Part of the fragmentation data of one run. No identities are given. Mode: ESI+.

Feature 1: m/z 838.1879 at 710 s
data <- data.frame(m_z = c(149.0512, 158.9666, 167.0549, 168.0606, 200.9506, 225.0402, 226.9480, 239.0923, 240.0901, 241.0924, 242.0769, 281.0585, 284.9917, 287.0079, 299.0588, 300.0698, 301.0587, 302.9830, 303.0510, 355.0721, 356.0645, 357.0666, 358.0441, 358.0714, 359.0278, 360.0287, 361.0299, 362.0291, 362.9294, 415.0243, 419.0053, 420.9924, 431.0810, 834.6697, 836.6625, 838.1920),
  intensity = c(4, 6, 5, 5, 3, 6, 18, 13, 8, 7, 5, 4, 4, 5, 14, 10, 16, 3, 4, 10, 8, 14, 3, 7, 6, 8, 6, 4, 5, 3, 4, 3, 6, 4, 3, 100))

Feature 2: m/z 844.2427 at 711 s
data <- data.frame(m_z = c(158.9537, 162.0123, 167.0558, 169.0640, 225.0480, 226.9503, 239.0924, 241.0885, 255.1323, 299.0565, 301.0452, 336.9746, 355.0392, 355.0696, 356.0317, 356.0682, 357.0667, 358.0678, 359.0218, 360.0277, 373.0855, 375.0609, 382.0493, 415.0361, 416.0329, 839.8840, 839.9812, 840.1931, 841.1877, 841.5477, 842.1926),
  intensity = c(9, 6, 15, 8, 14, 9, 17, 9, 6, 23, 9, 7, 10, 22, 6, 14, 9, 10, 15, 7, 6, 8, 7, 7, 7, 5, 8, 83, 100, 6, 66))

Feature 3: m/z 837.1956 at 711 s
data <- data.frame(m_z = c(149.0448, 167.0557, 168.0567, 221.0817, 225.0422, 226.0422, 226.9484, 227.0407, 239.0932, 240.0978, 241.0926, 285.0070, 286.0102, 299.0116, 299.0596, 300.0640, 301.0564, 302.0559, 355.0688, 356.0669, 357.0656, 358.0637, 359.0279, 360.0258, 361.0144, 373.0763, 374.0723, 375.0727, 415.0335, 416.0364, 417.0296, 418.9893, 420.9885, 429.0885, 430.0925, 837.1938),
  intensity = c(2, 7, 2, 2, 4, 2, 3, 3, 9, 6, 4, 2, 2, 2, 12, 6, 6, 2, 11, 9, 8, 4, 3, 3, 2, 2, 1, 1, 2, 2, 2, 2, 2, 2, 2, 100))

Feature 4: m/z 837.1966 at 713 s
data <- data.frame(m_z = c(149.0446, 167.0558, 168.0539, 169.0536, 225.0410, 226.0459, 226.9547, 227.0357, 239.0948, 240.0971, 241.0933, 281.0546, 285.0115, 299.0618, 300.0622, 301.0603, 302.0578, 303.0134, 304.0212, 355.0237, 355.0672, 356.0699, 357.0674, 358.0686, 359.0286, 360.0258, 361.0231, 373.0748, 374.0844, 375.0753, 415.0368, 416.0312, 417.0386, 429.0862, 430.0865, 837.1941),
  intensity = c(2, 6, 2, 2, 4, 3, 3, 2, 9, 4, 3, 1, 3, 10, 6, 6, 1, 1, 1, 2, 13, 8, 9, 3, 4, 3, 3, 2, 1, 2, 2, 2, 2, 2, 1, 100))

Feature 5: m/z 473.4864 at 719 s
data <- data.frame(m_z = c(132.9871, 135.0052, 203.0278, 204.0574, 234.2181, 265.2871, 276.2569, 291.2768, 292.2847, 304.2870, 403.0615, 473.4839),
  intensity = c(5, 25, 7, 7, 5, 5, 21, 23, 5, 4, 5, 100))

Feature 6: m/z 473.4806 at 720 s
data <- data.frame(m_z = c(96.0688, 121.0756, 132.9834, 135.0029, 179.1528, 263.2602, 276.2504, 277.2519, 291.2161, 291.2772, 304.3009, 339.1678, 473.4756),
  intensity = c(6, 6, 10, 17, 5, 7, 8, 5, 6, 28, 7, 5, 100))

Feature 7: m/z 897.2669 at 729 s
data <- data.frame(m_z = c(158.9598, 200.9529, 208.9534, 210.0437, 216.9234, 218.9189, 226.9494, 243.9398, 270.9652, 285.9145, 294.9404, 336.9399, 352.8997, 353.9144, 354.8936, 362.9303, 371.8214, 420.8880, 422.8682, 430.9059, 486.9708, 526.2663, 569.5152, 826.5175, 830.4495, 831.5134),
  intensity = c(10, 17, 5, 5, 38, 11, 100, 10, 10, 7, 18, 7, 16, 6, 11, 18, 5, 22, 12, 9, 6, 9, 5, 7, 14, 13))

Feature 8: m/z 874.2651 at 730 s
data <- data.frame(m_z = c(158.9689, 159.9691, 184.0691, 192.9405, 200.9557, 216.9120, 226.9518, 227.9527, 243.9251, 294.8916, 294.9400, 295.9498, 299.0741, 311.9000, 326.9028, 328.9093, 336.9441, 345.9902, 359.0227, 362.9205, 368.9564, 379.9095, 420.8934, 430.9035, 447.8912, 473.9109, 524.2397, 529.9822, 532.8857, 667.8922, 694.6978, 712.7239, 807.5024, 809.6088),
  intensity = c(20, 5, 5, 5, 12, 6, 100, 5, 11, 11, 19, 5, 8, 5, 5, 6, 5, 5, 10, 14, 6, 5, 8, 12, 7, 5, 7, 5, 5, 5, 5, 6, 6, 5))

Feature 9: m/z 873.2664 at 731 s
data <- data.frame(m_z = c(111.1131, 158.9701, 200.9490, 226.9512, 252.8727, 270.9713, 270.9991, 286.0105, 294.9334, 299.0607, 310.9334, 326.9017, 336.9224, 352.9118, 362.9186, 379.9162, 396.8988, 430.9138, 497.1008, 498.9066, 581.3306, 602.2809, 806.4971),
  intensity = c(3, 20, 7, 100, 3, 3, 5, 3, 11, 4, 4, 4, 10, 5, 19, 3, 4, 20, 4, 5, 3, 6, 4))

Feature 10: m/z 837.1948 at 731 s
data <- data.frame(m_z = c(158.9622, 200.9482, 226.8943, 226.9508, 227.9538, 239.0953, 242.0992, 289.9135, 294.9378, 299.0428, 299.0719, 344.9593, 344.9914, 355.0669, 357.0709, 362.9259, 373.0881, 425.8853, 430.0917, 430.8210, 430.9106, 431.9219, 498.9025, 526.2519, 558.8636, 566.8846, 567.8002, 584.3018, 585.3196, 634.8408, 634.8741, 652.5836, 770.8571, 776.5441, 837.1932),
  intensity = c(14, 2, 2, 100, 2, 2, 1, 2, 9, 1, 1, 1, 2, 3, 1, 24, 2, 1, 1, 2, 15, 2, 4, 1, 1, 2, 1, 3, 2, 1, 2, 1, 1, 1, 63))

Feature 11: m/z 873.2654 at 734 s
data <- data.frame(m_z = c(158.9632, 159.9644, 184.0767, 200.9461, 226.9505, 227.9530, 228.9244, 294.9380, 336.9349, 362.9245, 363.9236, 364.9287, 394.8816, 397.2184, 430.9092, 431.8983, 462.1936, 498.8166, 498.9038, 566.8833, 568.8955, 634.8224, 634.8715, 702.8114, 702.8573, 770.8436, 838.8801, 840.5430),
  intensity = c(18, 2, 2, 3, 100, 4, 2, 11, 3, 32, 3, 3, 2, 2, 34, 4, 2, 4, 13, 12, 2, 3, 6, 2, 5, 4, 2, 3))

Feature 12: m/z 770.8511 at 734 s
data <- data.frame(m_z = c(158.9647, 184.0727, 226.9510, 227.9548, 294.9408, 362.9253, 363.9183, 430.9103, 498.8945, 566.8867),
  intensity = c(17, 2, 100, 3, 5, 16, 1, 8, 2, 1))

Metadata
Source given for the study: animalia
Mass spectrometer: maXis
Preparation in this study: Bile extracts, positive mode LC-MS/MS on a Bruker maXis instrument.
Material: bile
Method: positive mode LC-MS/MS, maXis
Data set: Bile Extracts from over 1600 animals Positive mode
